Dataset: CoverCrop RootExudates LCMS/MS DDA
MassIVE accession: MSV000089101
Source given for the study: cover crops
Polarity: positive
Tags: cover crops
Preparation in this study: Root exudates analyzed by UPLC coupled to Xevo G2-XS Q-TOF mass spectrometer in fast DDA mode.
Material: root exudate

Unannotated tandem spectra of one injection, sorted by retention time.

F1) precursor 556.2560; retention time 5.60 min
50-100%: 146.061 | 20-50%: 129.104,437.217 | 5-20%: 118.066,136.079,155.082,274.156,290.150,411.223,438.222,538.270 | 0-5%: 265.125,275.162,283.133

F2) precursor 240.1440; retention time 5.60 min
50-100%: 210.129 | 20-50%: 225.151 | 5-20%: 157.090,158.096,170.095,171.104,171.114,182.097,184.113,196.114,197.120,211.132,224.141,224.153

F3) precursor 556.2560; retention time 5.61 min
50-100%: 146.060 | 5-20%: 118.067,129.102,147.071,274.155,290.152,411.221,437.207,437.224 | 0-5%: 129.111,136.076,155.080,438.216,438.234

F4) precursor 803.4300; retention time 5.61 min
50-100%: 803.432 | 0-5%: 236.128,274.153,393.219,411.220,412.224,556.280

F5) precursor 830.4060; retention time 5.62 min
50-100%: 830.409 | 5-20%: 565.243 | 0-5%: 156.077,156.087,266.176,420.182,420.199,421.198,566.238,566.257,807.588,812.411,813.406

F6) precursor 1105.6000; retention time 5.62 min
50-100%: 423.362 | 20-50%: 424.367,441.374,599.395 | 5-20%: 309.120,405.352,442.378,581.385,600.398,959.523,960.522 | 0-5%: 163.061,321.085,617.405

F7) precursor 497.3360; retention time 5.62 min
50-100%: 114.093,268.217 | 20-50%: 210.148,228.160,276.726,324.755,341.245 | 5-20%: 209.170,213.205,227.175,268.720,326.284,333.272,439.367

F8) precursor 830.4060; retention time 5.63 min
50-100%: 830.409 | 5-20%: 420.189,565.244 | 0-5%: 156.070,156.080,421.186,421.213,566.227,566.255,695.523,756.788,812.383,812.413,813.392

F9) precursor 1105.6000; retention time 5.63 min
50-100%: 423.363 | 20-50%: 424.365,441.374,599.395 | 5-20%: 309.121,405.352,581.386,600.397,959.519,960.525 | 0-5%: 442.379,585.419,617.410,779.465

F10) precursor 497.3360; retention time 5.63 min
50-100%: 114.092 | 20-50%: 268.216 | 5-20%: 196.173,209.166,210.151,220.184,227.173,228.160,268.718,322.250,324.754,325.258,326.279,341.245

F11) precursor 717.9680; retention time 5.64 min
50-100%: 717.979 | 0-5%: 717.459,717.501,718.328,718.352,718.383

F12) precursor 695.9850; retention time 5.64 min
50-100%: 623.461,686.993,687.490 | 20-50%: 228.160,341.242,566.918,567.424,623.972,630.455,630.949,687.513,687.996 | 5-20%: 510.380,623.952

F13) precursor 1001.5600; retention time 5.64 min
50-100%: 693.432 | 20-50%: 439.358,457.369,694.436,855.486 | 5-20%: 421.347,440.359,458.374,499.391,517.401,615.387,856.491 | 0-5%: 518.403,633.398

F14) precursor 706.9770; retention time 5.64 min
50-100%: 706.987 | 5-20%: 577.908,634.449,697.977,698.486 | 0-5%: 228.163,464.829,521.363,521.382,578.413,586.422,634.953,641.439,698.982

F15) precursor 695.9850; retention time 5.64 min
50-100%: 623.461,686.994,687.496 | 20-50%: 228.161,341.245,510.882,566.918,567.410,623.957,630.451,630.950,687.995 | 5-20%: 510.386,624.463

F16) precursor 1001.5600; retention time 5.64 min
50-100%: 693.431 | 20-50%: 439.357,457.367,694.435,855.485,856.490 | 5-20%: 421.347,440.362,458.373,517.401,615.390 | 0-5%: 499.389,518.401,633.408

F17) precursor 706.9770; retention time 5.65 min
50-100%: 706.987 | 5-20%: 577.913,634.454,634.952,697.985,698.482,698.987 | 0-5%: 228.157,521.365,578.414,578.915,586.924,641.447,641.947

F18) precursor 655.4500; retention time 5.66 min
50-100%: 637.454 | 20-50%: 228.160,341.244,638.457 | 5-20%: 114.091,210.151,228.170,323.233,393.271,510.395,619.443,638.477 | 0-5%: 358.280,410.292

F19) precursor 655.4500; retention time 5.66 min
50-100%: 637.455 | 20-50%: 228.160,341.247,638.458 | 5-20%: 114.092,411.283,510.393,524.359,524.377,525.378 | 0-5%: 393.276,410.310,511.395,524.396

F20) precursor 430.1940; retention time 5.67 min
50-100%: 110.072,156.077 | 20-50%: 72.081,146.061,222.186,274.121 | 5-20%: 118.064,133.101,151.113,163.089,223.191,246.125,301.129,319.142

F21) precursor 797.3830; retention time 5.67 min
50-100%: 519.260,797.387 | 20-50%: 520.265 | 0-5%: 261.126,279.134,356.192,356.204

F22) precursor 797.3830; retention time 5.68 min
50-100%: 519.260,797.388 | 20-50%: 520.264 | 0-5%: 279.134,356.193,356.208

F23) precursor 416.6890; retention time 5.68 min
50-100%: 110.072,156.077 | 20-50%: 133.102,146.062,222.184 | 5-20%: 72.081,114.094,151.113,224.114,229.094 | 0-5%: 89.062,118.068,223.191,230.108

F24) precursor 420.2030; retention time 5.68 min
50-100%: 110.072,114.091,146.059,149.024,156.080,207.068,277.076 | 20-50%: 107.085,126.098,196.172,213.202,220.171,265.107,326.278

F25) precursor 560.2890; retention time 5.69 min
50-100%: 114.091,190.125,210.151

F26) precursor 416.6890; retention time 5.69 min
50-100%: 110.072,156.077 | 20-50%: 146.060,222.187 | 5-20%: 72.083,105.067,133.100,136.080,151.114,196.174,223.190,229.098,253.133,319.146

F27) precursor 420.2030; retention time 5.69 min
50-100%: 110.072,146.058,149.023,149.030,189.058,207.065 | 20-50%: 112.115,114.101,129.104,149.097,156.074,207.082,209.171,277.083

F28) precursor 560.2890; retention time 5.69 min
50-100%: 100.113,166.070,225.140,268.219,281.221,340.779,354.230,358.771,402.224,410.761,427.333,432.319,439.158,489.383

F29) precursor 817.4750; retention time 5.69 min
50-100%: 817.478 | 0-5%: 817.077,817.335,817.384,817.544,817.580,817.603

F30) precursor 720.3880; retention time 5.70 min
50-100%: 702.386,720.396 | 20-50%: 703.388 | 5-20%: 310.176,455.229 | 0-5%: 146.060,274.156,456.233
